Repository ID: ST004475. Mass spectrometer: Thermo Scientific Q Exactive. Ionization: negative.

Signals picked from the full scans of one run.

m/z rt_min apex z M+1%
141.070 16.67 1.0e5 - -
155.063 16.67 8.3e4 - -
95.010 16.67 6.0e4 - -
140.963 16.75 1.0e5 - -
173.957 16.79 8.3e4 - -
140.963 16.80 1.0e5 - -
154.940 16.80 8.4e4 - -
96.939 16.80 7.8e4 - -
140.964 16.84 9.5e4 - -
94.951 16.86 6.2e4 - -
173.957 16.87 9.4e4 - -
111.020 16.89 3.0e5 - -
124.052 16.89 1.4e5 - -
120.038 16.89 9.0e4 - -
164.072 16.89 8.8e4 - -
269.212 16.89 8.0e4 - -
138.971 16.89 7.6e4 - -
297.244 16.89 6.3e4 - -
92.035 16.89 6.2e4 - -
118.051 16.89 5.5e4 - -
158.082 16.89 5.0e4 - -
145.098 16.89 4.3e4 - -
191.113 16.89 4.2e4 - -
271.228 16.89 4.2e4 - -
288.950 16.90 3.1e4 - -
165.041 16.90 3.0e4 - -
97.001 16.91 6.4e4 - -
154.941 16.93 7.5e4 - -
141.070 17.01 1.0e5 - -
155.063 17.01 8.7e4 - -
97.000 17.01 7.8e4 - -
77.015 17.01 4.5e4 - -
141.071 17.15 1.0e5 - -
140.964 17.17 9.4e4 - -
237.958 17.18 3.2e4 - -
140.963 17.22 5.9e4 - -
155.063 17.25 6.3e4 - -
111.020 17.28 2.7e5 - -
297.244 17.28 1.0e5 - -
164.072 17.28 9.2e4 - -
165.078 17.28 6.9e4 - -
299.202 17.28 6.4e4 - -
213.150 17.28 6.3e4 - -
346.260 17.28 6.1e4 - -
144.067 17.28 5.4e4 - -
303.233 17.28 4.5e4 - -
153.067 17.28 3.7e4 - -
197.093 17.28 3.7e4 - -
187.134 17.28 3.5e4 - -
257.140 17.28 3.1e4 - -
227.165 17.28 3.1e4 - -
166.062 17.28 3.0e4 - -
130.061 17.29 2.1e5 - -
124.052 17.29 2.1e5 - -
269.212 17.29 1.5e5 - -
140.963 17.29 1.1e5 - -
157.006 17.29 1.1e5 - -
154.940 17.29 8.5e4 - -
271.228 17.29 8.4e4 - -
224.166 17.29 8.1e4 - -
145.087 17.29 8.1e4 - -
96.939 17.29 7.6e4 - -
124.040 17.29 7.0e4 - -
99.047 17.29 6.8e4 - -
159.103 17.29 6.7e4 - -
191.113 17.29 5.7e4 - -
173.118 17.29 4.9e4 - -
125.036 17.29 4.3e4 - -
165.067 17.29 4.0e4 - -
155.083 17.29 3.4e4 - -
120.987 17.29 3.4e4 - -
145.098 17.29 3.3e4 - -
140.964 17.35 8.2e4 - -
96.939 17.35 5.3e4 - -
94.951 17.35 4.8e4 - -
97.000 17.37 7.0e4 - -
272.883 17.38 2.3e5 - -
95.010 17.38 6.6e4 - -
141.071 17.39 1.1e5 - -
155.064 17.39 8.6e4 - -
194.993 17.39 3.0e4 - -
130.061 17.40 1.8e5 - -
121.072 17.40 4.2e4 - -
124.052 17.43 1.2e5 - -
269.212 17.43 9.2e4 - -
164.072 17.43 7.5e4 - -
127.997 17.43 3.9e4 - -
158.082 17.43 3.6e4 - -
196.910 17.44 4.5e4 - -
192.911 17.45 1.7e5 - -
273.883 17.45 4.6e4 - -
92.035 17.49 6.3e4 - -
122.035 17.49 3.8e4 - -
77.015 17.49 3.7e4 - -
196.903 17.51 7.8e4 - -
111.020 17.52 3.3e5 - -
95.976 17.52 1.0e5 - -
164.072 17.52 7.2e4 - -
118.051 17.52 6.0e4 - -
227.005 17.52 4.9e4 - -
